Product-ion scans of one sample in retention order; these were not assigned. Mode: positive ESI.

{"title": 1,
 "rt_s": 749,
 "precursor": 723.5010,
 "peaks": [[119.088,3],[170.081,3],[184.073,7],[185.083,3],[226.963,3],[392.298,3],[441.249,3],[495.283,2],[495.318,4],[544.927,3],[578.515,3],[579.547,2],[606.574,2],[668.352,3],[685.436,100],[685.829,2],[686.143,2],[686.437,38],[686.855,2],[687.440,9],[720.457,2],[720.549,4],[721.516,7],[721.562,5],[723.492,13]]}

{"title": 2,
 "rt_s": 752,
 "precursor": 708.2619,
 "peaks": [[299.024,6],[315.055,7],[317.049,3],[333.069,6],[335.065,4],[383.086,7],[385.079,3],[399.108,3],[415.112,4],[417.114,6],[433.119,9],[434.122,3],[435.118,4],[461.072,3],[469.279,3],[483.291,4],[495.265,3],[496.271,3],[551.327,7],[611.173,5],[613.173,3],[651.205,36],[652.209,15],[653.204,17],[654.209,6],[667.238,100],[667.740,13],[668.241,49],[668.737,16],[669.234,63],[669.737,6],[670.235,24],[671.218,16],[672.215,3],[685.249,4],[708.263,33]]}

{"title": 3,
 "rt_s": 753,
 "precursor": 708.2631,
 "peaks": [[299.024,4],[315.057,4],[317.044,2],[333.066,3],[383.085,3],[415.109,5],[417.116,3],[433.122,5],[435.119,3],[611.174,5],[613.175,3],[651.208,27],[652.210,8],[653.205,14],[654.209,5],[667.239,100],[667.740,25],[668.241,67],[668.739,21],[669.236,61],[669.738,9],[670.237,16],[671.218,8],[672.219,3],[685.243,5],[687.253,3],[708.263,23]]}

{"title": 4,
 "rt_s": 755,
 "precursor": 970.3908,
 "peaks": [[304.303,15],[305.307,6],[309.142,4],[311.259,7],[313.232,3],[379.923,3],[441.281,5],[667.238,100],[667.395,4],[667.741,57],[667.863,4],[668.235,95],[668.737,65],[668.897,11],[669.060,5],[669.237,33],[669.739,28],[670.237,11],[670.740,4],[673.772,5],[676.241,6],[676.737,3],[677.234,5],[677.775,6],[678.236,4],[686.446,4],[695.436,3],[751.910,5],[968.494,5],[970.394,41]]}

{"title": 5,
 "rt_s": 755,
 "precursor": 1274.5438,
 "peaks": [[226.952,4],[617.510,9],[619.529,3],[651.218,5],[667.045,5],[667.237,44],[667.736,8],[668.239,17],[668.729,11],[669.230,27],[670.234,11],[671.226,6],[678.773,5],[685.247,3],[685.438,11],[686.243,5],[686.452,4],[687.262,9],[688.249,5],[793.505,6],[969.914,6],[970.372,6],[970.421,4],[970.852,5],[1009.115,6],[1269.750,3],[1271.371,3],[1271.545,100],[1271.831,4],[1272.549,74],[1272.763,5],[1274.546,54]]}

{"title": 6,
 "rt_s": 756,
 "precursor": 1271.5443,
 "peaks": [[405.020,1],[558.785,2],[581.902,2],[605.493,1],[607.480,2],[611.541,3],[617.526,4],[651.199,1],[667.237,18],[667.390,2],[667.745,8],[668.239,21],[668.740,5],[669.239,20],[669.350,2],[669.738,5],[670.244,5],[671.251,3],[676.726,2],[677.250,1],[683.484,2],[685.447,2],[686.435,2],[723.483,1],[749.458,2],[780.250,2],[791.470,1],[970.388,2],[970.875,2],[994.620,3],[1109.899,2],[1133.405,2],[1208.170,2],[1258.823,1],[1261.723,1],[1271.543,100]]}

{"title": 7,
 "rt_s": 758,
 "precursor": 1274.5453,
 "peaks": [[146.985,14],[474.108,6],[477.156,9],[611.530,10],[611.569,9],[612.535,5],[616.503,6],[651.208,8],[667.237,84],[667.726,22],[668.233,50],[668.752,12],[669.236,57],[669.774,8],[670.239,22],[671.237,8],[685.248,6],[685.438,13],[793.471,8],[835.414,9],[886.732,9],[970.390,7],[971.410,13],[1009.145,9],[1064.018,11],[1196.949,8],[1269.305,7],[1271.552,100],[1272.557,84],[1272.805,10],[1274.545,72]]}

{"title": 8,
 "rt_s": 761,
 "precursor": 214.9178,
 "peaks": [[96.926,18],[112.920,16],[115.944,8],[124.937,12],[125.984,18],[130.933,23],[132.905,7],[137.928,8],[139.933,8],[140.920,44],[144.004,7],[144.909,10],[147.961,8],[155.919,8],[156.957,7],[158.930,100],[159.932,14],[160.936,12],[164.924,7],[164.944,11],[170.925,18],[176.936,25],[180.079,8],[182.934,9],[184.896,10],[186.924,21],[187.950,16],[188.945,8],[191.942,8],[192.959,8],[200.950,24],[202.960,8],[204.934,11],[209.955,7],[212.955,12],[214.918,15]]}

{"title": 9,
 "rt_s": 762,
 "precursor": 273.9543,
 "peaks": [[140.917,15],[143.917,6],[158.928,22],[160.927,11],[176.938,18],[180.948,6],[186.926,6],[187.935,6],[194.952,8],[200.931,6],[201.929,6],[204.933,10],[208.923,5],[211.920,6],[212.935,5],[214.918,100],[215.917,10],[222.904,6],[226.936,13],[232.929,88],[235.928,5],[242.207,5],[242.921,5],[244.937,7],[249.923,6],[250.939,39],[251.195,6],[251.917,10],[252.959,5],[257.251,7],[261.947,5],[262.867,5],[265.923,5],[267.891,5],[268.948,7],[270.893,5]]}

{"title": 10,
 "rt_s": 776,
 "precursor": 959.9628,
 "peaks": [[178.099,5],[631.667,9],[813.346,5],[959.965,100]]}

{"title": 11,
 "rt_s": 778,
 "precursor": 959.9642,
 "peaks": [[813.573,5],[872.859,5],[900.514,5],[922.014,3],[957.999,5],[959.961,100]]}

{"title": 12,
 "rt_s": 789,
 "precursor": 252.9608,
 "peaks": [[94.077,6],[138.963,7],[140.914,7],[156.984,5],[158.929,10],[161.919,7],[167.916,7],[183.916,6],[191.946,5],[194.909,19],[196.912,11],[198.932,65],[199.934,10],[200.929,10],[201.922,8],[203.916,10],[212.915,9],[213.019,5],[213.922,7],[214.918,8],[216.942,43],[217.937,6],[230.926,11],[231.930,5],[232.855,6],[232.927,11],[232.959,5],[234.950,100],[235.949,12],[236.900,6],[236.951,22],[239.936,27],[247.912,5],[248.936,12],[250.057,6],[250.937,7]]}

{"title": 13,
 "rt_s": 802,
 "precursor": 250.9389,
 "peaks": [[120.959,6],[131.093,6],[136.948,9],[138.963,13],[149.905,7],[153.074,6],[158.926,9],[163.961,13],[172.967,7],[177.918,6],[182.952,6],[183.956,6],[184.966,6],[191.941,20],[192.005,7],[194.904,10],[198.929,32],[199.933,6],[200.943,11],[201.933,6],[207.991,16],[208.927,10],[209.953,6],[212.916,13],[216.940,38],[217.747,6],[217.941,9],[221.931,13],[222.910,6],[223.928,10],[226.930,6],[229.906,7],[230.931,14],[234.952,100],[238.921,6],[248.941,11]]}

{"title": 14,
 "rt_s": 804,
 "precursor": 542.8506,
 "peaks": [[186.992,8],[314.845,7],[332.871,7],[339.945,8],[392.830,12],[398.105,7],[410.846,19],[422.514,11],[428.854,25],[429.851,11],[430.846,22],[446.864,20],[447.863,9],[449.856,8],[464.876,21],[467.114,8],[479.805,7],[480.488,33],[481.179,8],[481.493,7],[489.472,10],[489.488,7],[489.496,17],[494.817,7],[498.491,100],[498.659,7],[498.990,26],[499.546,8],[503.193,7],[504.279,7],[507.496,74],[507.996,18],[508.499,13],[510.005,16],[516.505,8],[519.007,12]]}

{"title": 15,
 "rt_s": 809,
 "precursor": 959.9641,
 "peaks": [[836.599,6],[853.621,4],[880.561,5],[958.012,4],[959.965,100]]}

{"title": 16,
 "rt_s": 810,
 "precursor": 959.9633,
 "peaks": [[368.959,3],[395.470,2],[451.491,3],[741.893,3],[940.993,3],[949.973,3],[959.961,100]]}

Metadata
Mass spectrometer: maXis
Sample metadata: clinical group: chronic periodontitis; time: day 14 (visit 2); method: C18 reversed-phase UPLC, maXis Q-TOF, positive ESI
Title: Periodontitis
Repository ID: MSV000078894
